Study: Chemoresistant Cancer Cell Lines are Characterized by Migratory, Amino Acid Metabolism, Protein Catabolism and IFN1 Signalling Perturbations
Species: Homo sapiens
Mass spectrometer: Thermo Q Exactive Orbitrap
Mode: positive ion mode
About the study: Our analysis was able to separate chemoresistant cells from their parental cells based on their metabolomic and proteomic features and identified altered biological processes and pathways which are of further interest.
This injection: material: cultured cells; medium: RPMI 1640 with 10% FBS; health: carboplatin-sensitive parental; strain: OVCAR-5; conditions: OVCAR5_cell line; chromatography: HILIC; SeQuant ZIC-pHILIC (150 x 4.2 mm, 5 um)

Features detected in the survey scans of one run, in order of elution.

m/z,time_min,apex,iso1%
137.046,8.43,7.7e5,-
349.264,8.43,6.5e5,-
148.043,8.45,2.4e6,-
141.114,8.46,2.5e6,-
162.076,8.46,2.1e6,-
150.113,8.46,1.3e6,-
324.092,8.46,9.5e5,-
98.024,8.46,8.2e5,-
171.149,8.46,5.6e5,-
90.055,8.48,1.4e6,-
232.191,8.48,8.4e5,-
242.792,8.48,7.0e5,-
228.269,8.48,7.0e5,-
184.097,8.49,1.4e6,-
146.964,8.49,1.1e6,-
147.000,8.49,1.1e6,-
220.153,8.49,7.1e5,-
233.891,8.49,6.9e5,-
244.098,8.51,2.8e6,-
747.608,8.51,7.5e5,-
280.984,8.51,6.5e5,-
455.186,8.51,5.6e5,-
202.108,8.52,3.0e6,-
461.210,8.52,2.3e6,24
251.077,8.52,2.3e6,-
331.254,8.52,1.3e6,-
257.113,8.52,1.1e6,-
412.157,8.52,8.3e5,-
220.202,8.52,5.5e5,-
214.082,8.55,3.2e6,-
433.203,8.55,2.0e6,-
355.136,8.55,1.9e6,-
246.114,8.55,1.3e6,-
165.058,8.55,5.9e5,-
443.224,8.57,3.2e6,24
88.022,8.57,2.8e6,-
594.209,8.57,2.6e6,26
140.038,8.57,1.1e6,-
267.174,8.57,8.3e5,-
188.092,8.57,8.1e5,-
322.828,8.57,7.5e5,-
225.115,8.57,6.2e5,-
340.739,8.57,6.2e5,-
441.227,8.58,3.1e6,-
220.136,8.58,8.2e5,-
198.078,8.58,7.4e5,-
572.227,8.60,3.2e6,33
90.055,8.60,1.6e6,-
220.140,8.60,1.5e6,-
466.204,8.60,1.3e6,-
135.026,8.60,5.6e5,-
144.998,8.61,1.3e6,-
227.085,8.61,1.1e6,-
276.126,8.61,6.5e5,-
311.122,8.61,5.8e5,-
596.208,8.63,2.0e6,-
227.187,8.63,8.0e5,-
212.116,8.64,1.0e6,-
481.175,8.66,1.8e6,-
114.037,8.66,1.0e6,-
743.180,8.66,7.5e5,-
112.051,8.67,2.3e6,-
415.038,8.67,1.5e6,-
328.139,8.67,1.4e6,-
456.181,8.67,1.3e6,-
145.026,8.67,1.1e6,-
88.278,8.67,9.6e5,-
212.129,8.67,6.8e5,-
100.112,8.67,6.2e5,-
610.217,8.67,5.9e5,-
315.095,8.67,5.5e5,-
145.002,8.69,2.4e6,-
91.055,8.69,2.2e6,-
335.106,8.69,2.2e6,-
353.071,8.69,2.1e6,-
353.081,8.69,1.7e6,-
565.207,8.69,1.2e6,-
215.139,8.69,1.1e6,-
389.968,8.69,1.0e6,-
158.118,8.69,1.0e6,-
91.052,8.69,1.0e6,-
371.041,8.69,7.4e5,-
177.041,8.69,7.2e5,-
88.076,8.69,7.0e5,-
144.959,8.70,1.7e6,-
212.074,8.70,1.2e6,-
246.099,8.70,1.1e6,-
398.174,8.70,1.0e6,-
353.032,8.70,8.4e5,-
92.058,8.70,7.7e5,-
391.967,8.72,9.0e5,-
480.900,8.72,8.8e5,-
376.101,8.73,2.2e6,-
523.223,8.73,1.4e6,-
303.034,8.73,1.1e6,-
767.143,8.73,6.9e5,-
146.957,8.73,6.4e5,-
374.749,8.75,7.5e5,-
138.066,8.75,7.5e5,-
788.613,8.75,7.3e5,-
180.077,8.75,6.8e5,-
134.118,8.76,3.5e6,-
301.035,8.76,2.3e6,-
413.288,8.76,7.6e5,-
142.086,8.76,6.9e5,-
172.080,8.76,6.2e5,-
278.985,8.76,5.6e5,-
144.965,8.78,2.3e6,-
391.073,8.78,2.2e6,-
146.961,8.78,1.0e6,-
747.611,8.78,9.2e5,-
478.901,8.78,8.2e5,-
212.062,8.78,6.3e5,-
587.189,8.78,5.9e5,-
586.186,8.82,1.4e6,-
238.074,8.82,1.3e6,-
153.860,8.82,8.6e5,-
249.185,8.82,6.3e5,-
95.060,8.84,1.4e6,-
397.081,8.84,8.1e5,-
146.996,8.85,1.0e6,-
423.183,8.87,6.6e5,-
146.990,8.88,2.6e6,-
196.884,8.90,2.0e6,-
172.116,8.91,9.8e5,-
255.097,8.93,3.0e6,15
298.114,8.93,2.2e6,-
145.005,8.93,1.9e6,-
147.003,8.93,7.8e5,-
354.819,8.93,6.0e5,-
136.062,8.94,2.8e6,-
312.105,8.94,1.7e6,-
190.108,8.94,7.3e5,-
144.102,8.94,5.5e5,-
146.118,8.96,8.2e5,-
171.149,8.96,6.1e5,-
276.144,8.98,8.0e5,-
422.744,8.98,6.1e5,-
221.035,8.98,5.6e5,-
144.963,8.99,2.4e6,-
128.071,8.99,1.6e6,-
200.092,8.99,1.2e6,-
356.818,8.99,8.0e5,-
152.057,8.99,7.2e5,-
267.885,8.99,6.7e5,-
150.113,9.01,2.5e6,-
146.959,9.04,1.0e6,-
370.753,9.04,6.0e5,-
144.960,9.05,2.3e6,-
147.085,9.05,1.1e6,-
233.891,9.05,9.6e5,-
462.350,9.05,9.0e5,47
265.887,9.05,6.1e5,-
144.966,9.07,2.3e6,-
146.971,9.07,1.7e6,-
147.000,9.07,1.5e6,-
330.124,9.07,1.3e6,-
246.876,9.07,7.9e5,-
142.086,9.07,6.2e5,-
250.118,9.07,5.5e5,-
114.055,9.08,2.5e6,-
90.055,9.08,2.2e6,-
86.060,9.08,1.9e6,-
475.326,9.08,1.3e6,-
174.076,9.08,8.5e5,-
472.377,9.08,7.1e5,-
320.096,9.08,6.1e5,-
175.119,9.08,5.7e5,-
227.677,9.10,1.5e6,-
242.881,9.10,1.3e6,-
355.919,9.10,7.6e5,-
279.159,9.10,7.0e5,-
145.008,9.11,8.8e5,-
144.102,9.11,7.6e5,-
236.073,9.11,6.3e5,-
333.811,9.13,7.9e5,-
446.850,9.13,6.9e5,-
241.155,9.14,3.5e6,-
244.878,9.14,1.6e6,-
192.087,9.14,1.3e6,-
186.124,9.14,1.2e6,-
330.906,9.14,9.4e5,-
139.042,9.14,8.5e5,-
235.888,9.14,7.8e5,-
314.893,9.14,7.1e5,-
395.215,9.16,9.9e5,-
166.980,9.16,9.6e5,-
332.122,9.16,6.7e5,-
162.985,9.17,2.1e6,-
156.066,9.17,1.2e6,-
218.103,9.17,1.0e6,-
591.644,9.17,7.0e5,-
100.112,9.17,6.2e5,-
172.080,9.17,5.8e5,-
357.916,9.19,8.4e5,-
147.029,9.19,7.4e5,-
418.291,9.19,7.3e5,-
215.049,9.20,1.3e6,-
138.055,9.20,6.0e5,-
316.891,9.20,5.5e5,-
